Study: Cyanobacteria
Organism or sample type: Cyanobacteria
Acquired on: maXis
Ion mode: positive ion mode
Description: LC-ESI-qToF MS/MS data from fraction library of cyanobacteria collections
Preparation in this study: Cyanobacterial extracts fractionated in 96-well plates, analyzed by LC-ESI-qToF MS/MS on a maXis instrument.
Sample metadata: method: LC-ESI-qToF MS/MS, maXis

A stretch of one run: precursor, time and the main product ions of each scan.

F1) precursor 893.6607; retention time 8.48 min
[111.1394, 515; 119.1100, 475; 140.0308, 564; 153.1213, 445; 161.0279, 426; 167.0384, 485; 213.0830, 475; 218.1741, 445; 227.0009, 1000; 269.0110, 445; 270.2103, 426; 280.1877, 455; 287.1465, 465; 288.9808, 445; 385.0046, 436; 417.0023, 436; 420.0765, 535; 461.8293, 505; 481.3688, 436; 535.9277, 436; 572.5641, 495; 593.3905, 455; 610.3922, 495; 718.4425, 525; 853.5633, 445; 889.7477, 703; 889.7928, 663; 891.2488, 465]

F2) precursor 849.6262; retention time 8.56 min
[141.0694, 726; 149.0647, 671; 151.0442, 575; 177.0504, 562; 179.0979, 575; 185.1463, 685; 191.1421, 1000; 208.2226, 754; 231.1331, 657; 247.0584, 548; 259.1391, 575; 270.1392, 575; 305.1679, 617; 309.2769, 548; 321.1622, 603; 327.1997, 548; 328.2553, 575; 375.0724, 617; 393.1924, 548; 441.9005, 589; 450.2943, 589; 511.2618, 617; 595.2422, 589; 624.7305, 562; 637.0015, 657; 804.4374, 603; 810.0123, 562; 846.6162, 767]

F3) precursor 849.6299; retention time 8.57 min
[147.0814, 558; 185.1512, 533; 191.1447, 714; 206.0859, 598; 207.1328, 662; 226.9497, 1000; 227.2466, 584; 231.1301, 584; 248.1387, 844; 281.1108, 545; 288.9153, 571; 302.9712, 571; 375.1456, 610; 396.1417, 701; 419.1953, 649; 515.9070, 584; 546.2313, 571; 567.2439, 571; 569.3550, 545; 654.8550, 610; 695.2638, 571; 741.3837, 571; 756.3763, 584; 808.6874, 571; 833.1536, 636; 846.5098, 545; 847.4624, 948; 847.5381, 1000]

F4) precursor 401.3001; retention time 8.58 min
[81.9292, 60; 151.0698, 289; 164.9693, 66; 165.0906, 104; 166.0962, 122; 167.1039, 66; 182.0897, 74; 201.0876, 198; 231.1004, 106; 243.1337, 198; 244.1384, 91; 258.1571, 1000; 259.1616, 162; 261.1419, 83; 265.9654, 57; 272.1345, 63; 275.1205, 55; 275.1589, 88; 276.1657, 122; 286.0741, 60; 286.1504, 210; 287.1611, 312; 342.8544, 73; 343.2216, 682; 344.2267, 310; 345.2321, 74; 381.1750, 54; 399.3066, 87]

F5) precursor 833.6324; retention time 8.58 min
[135.0764, 398; 158.9653, 653; 226.9517, 1000; 227.9575, 398; 229.1165, 347; 232.1386, 432; 288.9135, 483; 301.2693, 381; 309.2748, 339; 315.1491, 347; 342.0847, 450; 343.2232, 390; 353.2909, 390; 429.2208, 356; 435.2863, 390; 553.2449, 432; 560.8707, 407; 592.7589, 356; 605.3644, 339; 646.1099, 364; 646.4843, 424; 695.3635, 347; 744.8177, 483; 765.4961, 347; 782.7196, 390; 785.3219, 398; 822.8689, 398; 831.5403, 381]

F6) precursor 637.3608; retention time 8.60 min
[131.0887, 127; 137.0565, 115; 147.0741, 211; 147.1152, 267; 163.0179, 132; 205.1099, 103; 214.9994, 132; 221.1205, 105; 226.9464, 174; 239.0445, 289; 275.0182, 135; 337.0236, 1000; 338.0264, 324; 393.0843, 772; 394.0857, 189; 401.2717, 127; 413.0510, 152; 423.1896, 110; 469.1165, 216; 484.2516, 108; 525.1749, 343; 526.1758, 181; 542.1187, 108; 581.2380, 662; 582.2466, 378; 583.2422, 145; 634.9166, 110; 635.3875, 142]

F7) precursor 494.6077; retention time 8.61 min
[138.9994, 336; 207.1328, 439; 217.0879, 383; 219.1570, 458; 226.9467, 439; 242.2850, 1000; 246.1583, 402; 270.3124, 421; 271.3212, 346; 285.1929, 374; 288.9196, 346; 300.2823, 505; 308.3326, 383; 308.8675, 393; 357.8464, 486; 396.1892, 523; 402.4246, 393; 421.0839, 393; 422.2608, 542; 431.2434, 346; 438.2642, 383; 438.7476, 439; 442.2561, 570; 460.1021, 505; 471.9721, 523; 475.1942, 393; 491.2971, 449; 492.3020, 542]

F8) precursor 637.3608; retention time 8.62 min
[111.1156, 148; 139.1050, 136; 147.1147, 289; 191.1456, 172; 204.0682, 157; 226.9564, 377; 227.1028, 136; 233.0675, 139; 233.1586, 211; 263.0881, 145; 269.2340, 145; 295.1120, 148; 327.1927, 142; 337.0265, 443; 338.0216, 154; 348.2853, 151; 362.9337, 136; 393.0845, 572; 430.9247, 175; 462.3889, 163; 469.1134, 365; 525.1902, 356; 526.1801, 184; 581.2413, 1000; 582.2339, 145; 590.3874, 139; 606.3885, 139; 612.3326, 139]

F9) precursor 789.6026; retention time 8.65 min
[121.0646, 470; 177.1327, 590; 181.1574, 490; 184.0752, 460; 226.9438, 1000; 233.1162, 500; 249.0803, 450; 254.0072, 530; 294.9543, 560; 297.7052, 690; 300.0274, 530; 309.1722, 500; 339.1908, 460; 352.1924, 450; 370.1251, 560; 381.1939, 450; 439.2485, 450; 447.2677, 490; 507.2628, 520; 539.0978, 530; 641.2685, 510; 666.2667, 500; 680.9454, 450; 785.5772, 520; 786.5054, 750; 786.5914, 650; 787.4661, 760; 788.0186, 470]

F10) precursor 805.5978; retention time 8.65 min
[127.1206, 226; 151.1030, 272; 163.9945, 221; 184.0730, 1000; 185.1487, 267; 244.1364, 246; 245.1579, 256; 264.9152, 236; 288.9122, 226; 326.1030, 231; 355.2427, 272; 377.2690, 251; 381.1909, 261; 391.1749, 226; 417.9173, 226; 430.9092, 221; 468.6839, 246; 501.2102, 287; 571.3185, 231; 585.3118, 226; 637.3638, 246; 667.1659, 215; 668.3641, 246; 700.3322, 226; 761.3988, 236; 802.5202, 261; 802.5736, 344; 803.4394, 384]

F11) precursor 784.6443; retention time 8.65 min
[166.1319, 176; 181.1172, 180; 185.1540, 1000; 226.9590, 168; 261.1477, 197; 264.0284, 168; 274.1479, 164; 287.1222, 168; 307.2611, 172; 309.2697, 434; 310.2734, 340; 339.1688, 160; 351.0915, 258; 419.8235, 156; 429.1800, 164; 484.6551, 184; 493.1829, 160; 510.8529, 176; 514.9182, 160; 515.8940, 176; 716.4285, 184; 721.0756, 193; 723.4984, 160; 742.4252, 180; 763.4539, 197; 780.4060, 201; 781.1456, 180; 781.4474, 291]

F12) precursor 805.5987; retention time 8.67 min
[163.0757, 206; 178.0662, 206; 184.0732, 1000; 185.1493, 429; 186.1546, 233; 189.1670, 233; 226.9557, 219; 233.1891, 228; 247.9665, 292; 261.0553, 210; 262.1175, 224; 265.9526, 210; 275.1570, 206; 277.1445, 201; 279.0594, 201; 284.9344, 210; 290.0836, 206; 356.9137, 206; 398.9075, 206; 444.9893, 224; 460.2134, 219; 540.3043, 247; 561.1371, 215; 626.5427, 256; 630.3292, 210; 651.3412, 219; 733.8984, 233; 792.6396, 206]

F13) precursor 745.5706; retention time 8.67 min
[145.1019, 446; 169.0818, 544; 193.1594, 489; 195.0009, 446; 197.1320, 533; 201.1252, 511; 209.1484, 478; 210.9626, 435; 233.1131, 456; 258.1535, 500; 266.9531, 456; 282.0394, 435; 297.1388, 435; 339.2787, 446; 391.2102, 446; 398.2281, 446; 400.2083, 435; 427.1703, 533; 473.1795, 533; 477.1879, 446; 575.5076, 587; 576.5034, 631; 577.5254, 1000; 578.5235, 446; 603.0462, 489; 626.8068, 435; 690.7118, 456; 743.3815, 456]

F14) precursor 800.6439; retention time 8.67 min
[135.0811, 199; 151.1054, 195; 154.1021, 208; 163.1087, 190; 173.1297, 203; 177.0929, 199; 183.0560, 212; 185.1513, 1000; 186.1573, 203; 187.1524, 225; 195.0086, 190; 205.1557, 190; 252.1709, 203; 263.1676, 212; 300.1618, 182; 303.1793, 182; 319.1897, 182; 359.2636, 286; 367.2857, 182; 387.2421, 264; 392.8810, 190; 478.2405, 199; 524.2261, 203; 613.3082, 208; 705.3388, 229; 736.6992, 190; 760.8221, 186; 775.4491, 190]

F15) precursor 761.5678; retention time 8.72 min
[158.9696, 593; 163.9995, 654; 185.1513, 519; 199.0056, 482; 209.1455, 1000; 212.0914, 593; 222.1814, 506; 226.9498, 827; 263.2269, 556; 265.1451, 506; 274.1840, 543; 274.2103, 494; 303.1966, 494; 307.1423, 506; 317.1450, 482; 322.8300, 642; 379.2194, 469; 395.2868, 482; 399.2095, 618; 409.1838, 494; 424.8918, 605; 430.9255, 494; 435.2201, 568; 466.2526, 642; 500.2169, 519; 610.3989, 531; 618.5285, 593; 749.2455, 556]

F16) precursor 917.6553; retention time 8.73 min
[137.0985, 595; 139.0135, 519; 165.0844, 620; 175.1385, 519; 247.1305, 684; 271.0657, 519; 319.1789, 607; 387.2541, 810; 405.1835, 620; 409.2240, 532; 429.1757, 570; 435.1163, 582; 446.9393, 671; 486.1982, 532; 575.2396, 519; 607.2660, 519; 637.2831, 544; 647.3418, 633; 677.9778, 633; 693.8428, 696; 711.3767, 557; 774.4296, 557; 785.6625, 519; 789.9762, 1000; 823.8458, 772; 840.3093, 734; 882.7780, 519; 915.5716, 645]

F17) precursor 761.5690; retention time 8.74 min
[165.1269, 380; 185.1570, 1000; 186.1550, 328; 195.0012, 518; 203.1285, 380; 205.0475, 380; 224.0957, 380; 226.9520, 796; 258.0769, 350; 289.2337, 343; 290.9318, 336; 310.2790, 358; 328.1584, 394; 444.1714, 321; 473.2707, 336; 496.8936, 336; 497.9943, 358; 506.2082, 358; 550.6694, 387; 555.3399, 387; 633.3860, 372; 665.1834, 328; 689.3530, 394; 724.4249, 350; 757.4520, 540; 757.5629, 869; 758.5534, 336; 759.2236, 328]

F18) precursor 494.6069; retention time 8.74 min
[147.0792, 719; 155.1738, 750; 165.1226, 797; 183.1826, 641; 195.9993, 625; 218.0448, 594; 219.0866, 688; 226.9489, 1000; 242.2785, 735; 270.3115, 829; 278.1594, 625; 283.2655, 797; 289.9211, 719; 292.9073, 703; 310.6647, 625; 310.8261, 625; 330.1224, 594; 351.1363, 672; 352.1887, 594; 362.6932, 672; 378.2012, 641; 382.1668, 594; 384.1613, 688; 445.7036, 609; 462.7232, 829; 491.2919, 844; 491.7610, 641; 492.5481, 656]

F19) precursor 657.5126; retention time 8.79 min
[110.9833, 655; 152.9947, 707; 166.9972, 724; 226.9522, 793; 237.0704, 793; 271.1277, 672; 325.1222, 672; 331.1894, 689; 359.1575, 741; 359.2103, 672; 363.2195, 655; 363.3143, 672; 366.1420, 741; 388.2122, 707; 388.8438, 724; 391.1349, 741; 391.8083, 707; 399.1853, 707; 399.2608, 931; 485.2811, 776; 491.4336, 759; 508.3857, 793; 543.8018, 707; 566.3481, 689; 591.3736, 1000; 601.2971, 724; 638.1619, 672; 651.1779, 689]

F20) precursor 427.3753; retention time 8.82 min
[136.9306, 567; 142.0543, 635; 155.1090, 730; 158.9619, 540; 195.0611, 716; 220.7950, 675; 222.9292, 554; 226.9488, 486; 240.2616, 621; 265.1188, 554; 266.2152, 473; 284.1082, 594; 288.9252, 608; 295.1828, 540; 296.1889, 581; 299.1279, 554; 302.2129, 473; 311.3063, 581; 343.1306, 662; 389.1852, 554; 407.3155, 527; 425.2850, 1000]

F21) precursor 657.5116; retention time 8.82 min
[155.1041, 893; 188.1199, 893; 199.0222, 857; 205.1184, 893; 225.0737, 750; 227.0665, 840; 259.1325, 732; 261.0957, 804; 282.0524, 893; 320.8553, 679; 331.1053, 661; 345.2018, 750; 354.2263, 768; 387.1816, 714; 389.2048, 661; 402.1768, 732; 411.2430, 732; 413.1945, 857; 417.1289, 661; 418.9261, 822; 470.2311, 697; 511.7520, 1000; 543.3980, 661; 561.4852, 750; 626.3675, 768; 630.2734, 697; 653.4244, 875; 653.8314, 714]

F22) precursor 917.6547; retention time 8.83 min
[148.0434, 515; 155.1016, 525; 163.1072, 456; 226.9496, 446; 275.2029, 485; 297.1349, 456; 298.9868, 416; 305.9190, 535; 310.8851, 396; 321.1192, 446; 325.1975, 485; 382.8355, 446; 403.1832, 555; 453.1585, 525; 492.8772, 416; 539.2217, 406; 551.2661, 822; 552.2698, 1000; 553.0526, 475; 561.3484, 505; 588.2224, 396; 600.2825, 485; 605.3640, 416; 635.4048, 396; 642.2757, 495; 678.0237, 495; 737.4275, 436; 839.4490, 416]

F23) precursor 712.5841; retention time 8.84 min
[53.0481, 206; 126.0435, 193; 165.0869, 172; 182.1173, 172; 184.0750, 215; 185.1537, 1000; 186.1572, 185; 209.1598, 185; 226.9587, 395; 265.1255, 172; 288.9288, 180; 368.1670, 189; 389.1933, 227; 400.2880, 219; 437.1964, 172; 439.1437, 172; 442.8851, 227; 455.8221, 176; 459.1976, 180; 467.5338, 172; 502.3553, 240; 537.2828, 215; 565.3117, 223; 568.2112, 185; 572.8743, 189; 672.0316, 180; 687.6550, 185; 694.4507, 176]

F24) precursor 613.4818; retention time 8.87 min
[107.0831, 639; 109.1003, 803; 177.0477, 656; 205.1184, 721; 223.1195, 738; 226.9556, 721; 244.1360, 656; 249.1585, 623; 251.1729, 656; 252.8726, 705; 264.1282, 607; 269.1390, 656; 301.2243, 1000; 322.1328, 623; 331.1604, 705; 352.1992, 672; 381.1942, 590; 425.2388, 607; 460.1531, 639; 483.2884, 721; 487.3745, 590; 511.1760, 688; 577.8528, 672; 578.1830, 672; 611.2147, 656; 611.3475, 836; 611.3914, 393]

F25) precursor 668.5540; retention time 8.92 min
[165.1253, 241; 165.9677, 276; 185.1507, 1000; 186.1581, 377; 216.9239, 221; 226.9476, 447; 237.0829, 271; 257.1122, 291; 258.1535, 211; 276.9259, 226; 302.2133, 211; 305.1263, 206; 311.2892, 291; 317.2372, 221; 360.2752, 236; 383.1242, 251; 392.9480, 296; 395.1998, 211; 429.2664, 276; 447.2297, 211; 461.2557, 266; 466.2269, 261; 466.9061, 256; 480.2619, 211; 515.3173, 347; 536.8774, 241; 543.3013, 216; 625.9849, 236]

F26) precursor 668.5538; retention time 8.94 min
[74.9204, 159; 147.0429, 163; 159.1178, 155; 185.1528, 1000; 186.1545, 171; 221.1149, 155; 227.0939, 155; 230.1631, 230; 233.1501, 151; 236.1401, 159; 245.1279, 198; 249.0678, 187; 253.0439, 171; 259.1649, 187; 264.2742, 163; 293.2513, 171; 303.0720, 198; 313.1741, 163; 316.1854, 226; 338.1251, 230; 392.8732, 159; 489.2926, 182; 503.9629, 159; 515.3152, 290; 560.9016, 159; 597.8043, 159; 665.4636, 175; 666.3129, 206]

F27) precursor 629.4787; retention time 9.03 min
[151.0760, 556; 151.1078, 533; 172.0655, 489; 177.1114, 522; 220.0743, 578; 220.9323, 567; 226.9525, 467; 229.1828, 533; 278.0961, 544; 288.9255, 856; 321.1516, 500; 344.1639, 600; 351.0726, 556; 358.2005, 522; 359.9465, 533; 368.2206, 522; 374.9222, 522; 422.8705, 467; 423.9147, 622; 424.8961, 478; 426.0481, 478; 458.7117, 456; 459.7993, 500; 471.2925, 1000; 472.2881, 734; 493.2710, 478; 541.3778, 633; 626.2635, 511]

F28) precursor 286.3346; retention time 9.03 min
[58.0028, 100; 102.0932, 92; 105.9904, 77; 117.1099, 78; 140.1161, 82; 155.1786, 78; 167.8445, 110; 192.8718, 100; 239.1711, 75; 243.1453, 118; 261.8983, 108; 268.2966, 82; 284.2393, 78; 284.2926, 1000]

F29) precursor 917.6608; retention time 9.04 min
[97.0654, 439; 151.0735, 589; 195.0919, 374; 226.9494, 495; 262.1528, 393; 284.2595, 448; 291.0809, 393; 291.1556, 402; 299.1454, 495; 304.1224, 402; 337.1960, 439; 344.9655, 374; 424.1893, 514; 446.2369, 383; 476.2337, 523; 478.2577, 393; 505.7825, 448; 551.2615, 1000; 552.2844, 878; 579.2511, 626; 589.2394, 448; 601.2196, 411; 617.3115, 393; 663.2799, 383; 704.9792, 439; 721.1606, 421; 789.9911, 888; 836.8400, 598]

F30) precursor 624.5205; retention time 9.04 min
[103.0728, 358; 139.9795, 383; 184.8833, 433; 185.1525, 1000; 201.0828, 358; 214.9003, 408; 232.1327, 400; 278.0762, 342; 293.2000, 375; 325.0830, 350; 331.9180, 358; 339.2859, 308; 340.3519, 358; 350.1708, 333; 352.8946, 308; 357.1204, 467; 357.2069, 350; 361.2238, 325; 390.1402, 408; 405.1721, 358; 424.8905, 692; 436.4665, 333; 463.9007, 475; 467.2199, 367; 471.2838, 317; 531.7390, 375; 532.5928, 458; 621.3131, 325]

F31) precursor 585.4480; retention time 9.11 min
[121.0272, 475; 158.9821, 513; 231.1346, 638; 242.0449, 450; 243.0304, 513; 250.9523, 588; 261.1677, 488; 271.2065, 500; 277.1675, 500; 308.2488, 450; 313.0189, 475; 339.1464, 463; 362.9277, 463; 385.1795, 600; 403.0316, 475; 427.1906, 575; 427.2677, 1000; 428.2648, 550; 501.2453, 475; 519.3254, 625; 543.1572, 463; 576.1752, 513; 581.8594, 550; 582.8993, 575; 583.2090, 463; 583.3568, 663; 583.3928, 488; 583.8796, 475]

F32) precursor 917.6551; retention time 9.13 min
[190.0931, 330; 249.0141, 461; 279.0891, 478; 288.9152, 391; 294.9300, 583; 357.2180, 365; 383.1940, 443; 386.8177, 374; 414.2147, 348; 431.0657, 426; 431.2061, 348; 466.5421, 443; 475.2028, 374; 535.3425, 339; 545.3577, 365; 551.2568, 1000; 552.2643, 461; 565.9600, 365; 592.2646, 339; 607.2803, 383; 607.3441, 374; 635.9821, 356; 657.3833, 409; 688.4484, 356; 789.9819, 461; 830.5652, 356; 915.1277, 339; 915.4777, 469]

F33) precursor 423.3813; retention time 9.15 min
[225.1757, 1000; 235.0954, 654; 241.1945, 636; 244.9673, 691; 288.9291, 764; 328.2448, 727; 345.1691, 672; 352.2297, 636; 353.2576, 654; 381.2336, 709; 391.3560, 764; 406.3223, 672; 419.4973, 636; 421.2443, 691; 421.3080, 890; 421.3417, 654]

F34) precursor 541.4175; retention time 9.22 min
[139.0768, 310; 188.0982, 341; 189.0903, 395; 216.1272, 333; 254.1339, 403; 299.1935, 380; 301.0829, 341; 323.1196, 341; 333.0791, 349; 337.9674, 419; 349.2701, 341; 367.0681, 411; 374.1788, 419; 400.2479, 566; 430.8551, 326; 431.7437, 411; 436.4123, 419; 472.9454, 349; 483.1881, 333; 483.2887, 333; 496.2677, 349; 504.5255, 426; 536.5785, 318; 537.3245, 426; 538.5212, 589; 538.6538, 364; 539.3452, 1000; 539.8547, 419]

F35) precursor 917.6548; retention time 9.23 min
[90.9760, 295; 133.0694, 319; 155.0546, 374; 158.9585, 295; 163.0731, 282; 205.1214, 264; 215.0986, 295; 226.9536, 638; 267.0830, 276; 271.2720, 276; 337.8723, 301; 345.2021, 264; 365.1264, 325; 417.2784, 258; 551.2670, 1000; 552.2657, 460; 579.2640, 368; 599.2546, 270; 607.2511, 350; 622.3203, 288; 623.2590, 301; 626.2833, 276; 675.0427, 288; 733.3643, 288; 759.3951, 276; 809.3951, 276; 857.5007, 288; 914.4639, 264]

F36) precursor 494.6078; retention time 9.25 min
[165.1406, 486; 166.1343, 393; 220.9431, 421; 225.1127, 383; 226.9505, 1000; 242.2868, 383; 249.1147, 393; 267.2327, 365; 270.3158, 869; 288.9148, 308; 292.6890, 411; 294.9370, 411; 321.1302, 402; 342.8692, 430; 371.2512, 383; 401.8739, 393; 407.1332, 337; 423.0669, 355; 423.3371, 355; 425.3294, 467; 427.2688, 337; 446.8087, 346; 489.8162, 337; 493.0676, 421]

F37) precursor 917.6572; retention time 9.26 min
[189.0903, 625; 221.1472, 708; 242.9188, 597; 272.1808, 569; 296.8780, 583; 310.2015, 597; 353.0740, 736; 362.9202, 597; 367.1673, 625; 405.2000, 611; 417.2622, 722; 423.1652, 708; 439.2481, 569; 480.1396, 861; 483.3106, 708; 515.3784, 597; 536.2455, 583; 551.2562, 874; 553.3071, 764; 623.2521, 639; 642.2863, 805; 688.4277, 1000; 697.9900, 694; 705.3682, 680; 789.9770, 583; 877.9949, 708; 888.4157, 653; 915.5627, 847]

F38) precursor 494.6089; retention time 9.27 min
[122.0783, 450; 127.8622, 380; 222.1430, 295; 226.7972, 287; 226.9577, 682; 240.1233, 341; 242.2837, 612; 243.2791, 295; 270.3129, 1000; 288.9238, 434; 307.9803, 295; 321.0236, 349; 338.1545, 287; 362.9055, 372; 385.6529, 349; 388.1856, 434; 403.3999, 295; 410.1267, 349; 424.3456, 295; 437.2240, 295; 451.9730, 310; 455.7718, 302; 465.2953, 279; 478.5020, 388; 490.4249, 279; 492.2662, 364; 492.8032, 434]

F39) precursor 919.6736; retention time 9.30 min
[159.9700, 397; 174.1237, 372; 198.9778, 372; 226.9519, 711; 255.0552, 363; 288.9191, 380; 304.8556, 355; 305.0710, 430; 313.1709, 363; 362.9359, 388; 395.3585, 372; 503.2532, 612; 515.8627, 463; 527.4302, 363; 547.2379, 388; 551.2673, 769; 552.2642, 1000; 553.2773, 612; 629.5507, 422; 630.1201, 355; 665.4814, 405; 677.9917, 380; 799.4793, 438; 847.7224, 422; 853.5497, 355; 917.5031, 479; 917.5936, 926; 917.6719, 355]

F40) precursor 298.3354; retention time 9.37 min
[95.0856, 62; 109.1026, 92; 130.1155, 55; 160.9631, 60; 178.0476, 63; 184.8915, 55; 188.0683, 78; 201.1733, 79; 217.9951, 66; 225.0532, 57; 238.2549, 79; 256.2614, 1000; 257.2143, 55; 257.2658, 369; 258.2601, 73; 258.2830, 63; 296.2128, 52]

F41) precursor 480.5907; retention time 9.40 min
[107.0895, 722; 158.9598, 648; 171.1168, 815; 178.8666, 704; 181.1548, 852; 210.9917, 722; 242.2806, 796; 243.2853, 1000; 249.1182, 889; 254.2929, 796; 289.9822, 685; 308.2912, 759; 323.3025, 815; 363.9565, 759; 370.2401, 685; 375.7632, 852; 400.2365, 944; 409.7278, 685; 428.1955, 685; 445.7743, 722; 447.3353, 648; 464.3471, 704; 477.2839, 889; 477.4622, 778; 479.0768, 648]

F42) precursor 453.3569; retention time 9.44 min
[169.1981, 643; 184.8939, 857; 213.1823, 679; 221.1116, 768; 232.0718, 732; 252.9707, 750; 345.1833, 714; 353.2383, 643; 371.1474, 643; 383.9227, 1000; 385.2223, 661; 419.2440, 875; 451.2235, 732]

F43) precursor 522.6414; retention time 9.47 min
[128.9557, 808; 180.1756, 885; 189.1505, 865; 191.1483, 750; 270.3128, 654; 298.8530, 1000; 323.0446, 712; 329.1611, 962; 338.0370, 750; 349.9884, 712; 368.3128, 712; 371.1670, 788; 375.0070, 750; 387.1820, 693; 408.2182, 769; 453.1749, 865; 453.3212, 539; 463.2709, 673; 465.9476, 808; 479.9566, 750; 480.2575, 808; 501.3080, 808; 503.4981, 865; 511.0190, 769; 519.3328, 500; 520.3085, 846; 520.5525, 635]

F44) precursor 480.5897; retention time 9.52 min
[109.1047, 1000; 170.9996, 712; 203.1058, 961; 219.0954, 712; 221.0853, 788; 226.9530, 846; 228.2831, 865; 230.1360, 846; 256.2960, 673; 282.3170, 807; 340.1591, 865; 343.0317, 750; 409.3410, 692; 418.8698, 769; 443.2723, 885; 463.8067, 827; 474.0588, 865; 478.4971, 538]

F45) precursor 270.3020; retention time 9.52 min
[134.9470, 1000; 142.0189, 759; 167.1492, 870; 192.0023, 944; 195.0897, 555; 219.0866, 944; 227.2349, 740; 232.0510, 852; 263.1431, 796]

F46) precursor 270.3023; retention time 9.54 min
[68.9154, 666; 100.8624, 807; 100.8872, 807; 106.8897, 702; 138.0883, 965; 163.1494, 719; 168.9861, 631; 171.0620, 1000; 190.0000, 737; 193.0238, 737; 243.0864, 631; 246.8709, 614; 268.2651, 737]

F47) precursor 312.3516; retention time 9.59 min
[106.9515, 1000; 141.1381, 472; 158.9648, 562; 195.0699, 427; 220.0096, 551; 226.7462, 427; 245.1201, 394; 246.7210, 394; 247.0903, 618; 259.8671, 483; 270.1362, 584; 271.1275, 405; 272.2993, 618; 283.6930, 405; 294.2542, 416; 294.2804, 551; 296.2477, 427; 310.1238, 506; 310.2089, 596; 310.3080, 798]

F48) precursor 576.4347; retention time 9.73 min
[103.0790, 431; 158.9648, 405; 166.1243, 422; 181.0852, 379; 185.1244, 388; 189.1316, 388; 200.8715, 414; 232.1269, 440; 235.1230, 405; 282.1333, 362; 302.8921, 371; 306.0555, 388; 407.1820, 353; 413.8308, 388; 430.8930, 388; 442.8750, 422; 474.1241, 440; 489.4162, 371; 511.3616, 371; 540.8231, 474; 550.7911, 388; 565.4026, 440; 566.4109, 353; 573.3696, 517; 573.4380, 647; 573.9103, 785; 574.3352, 440; 574.4057, 1000]

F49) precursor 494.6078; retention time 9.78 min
[187.0326, 310; 190.1344, 345; 226.9512, 1000; 242.2825, 697; 243.0647, 373; 268.2953, 641; 288.9164, 507; 288.9458, 303; 292.3015, 493; 320.3276, 732; 323.3105, 303; 339.2126, 338; 350.3413, 993; 351.3401, 472; 362.9252, 408; 372.7483, 331; 378.3673, 310; 393.7333, 331; 395.2500, 310; 425.2146, 373; 429.2503, 317; 430.9172, 451; 449.0538, 338; 455.1331, 324; 457.9236, 310; 459.3769, 380; 485.3298, 324; 492.5506, 803]

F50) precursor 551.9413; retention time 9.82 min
[137.1264, 597; 210.1136, 522; 223.0751, 552; 225.0770, 627; 237.1686, 627; 277.1908, 597; 283.1600, 627; 297.3171, 567; 311.2961, 776; 312.3293, 791; 334.3407, 761; 350.9384, 612; 351.1509, 597; 362.9203, 552; 408.2544, 716; 423.3127, 642; 425.2064, 731; 426.2494, 656; 487.2827, 582; 509.9759, 671; 517.3366, 612; 522.2958, 537; 523.1011, 612; 543.3917, 686; 543.9044, 1000; 549.3397, 627; 549.4274, 671; 549.5861, 612]

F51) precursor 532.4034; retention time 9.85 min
[128.9582, 453; 133.0856, 463; 171.1168, 505; 177.0851, 474; 178.1142, 474; 191.1073, 474; 226.9516, 874; 240.0561, 495; 254.1311, 642; 254.2866, 505; 276.9394, 516; 282.1098, 442; 318.7883, 453; 329.2362, 1000; 380.2825, 453; 386.6775, 463; 394.8877, 474; 395.2300, 905; 463.7856, 495; 465.2288, 474; 474.7743, 505; 477.7754, 463; 491.1554, 495; 521.8584, 442; 522.3920, 579; 522.8573, 453; 529.3773, 568; 530.3888, 726]
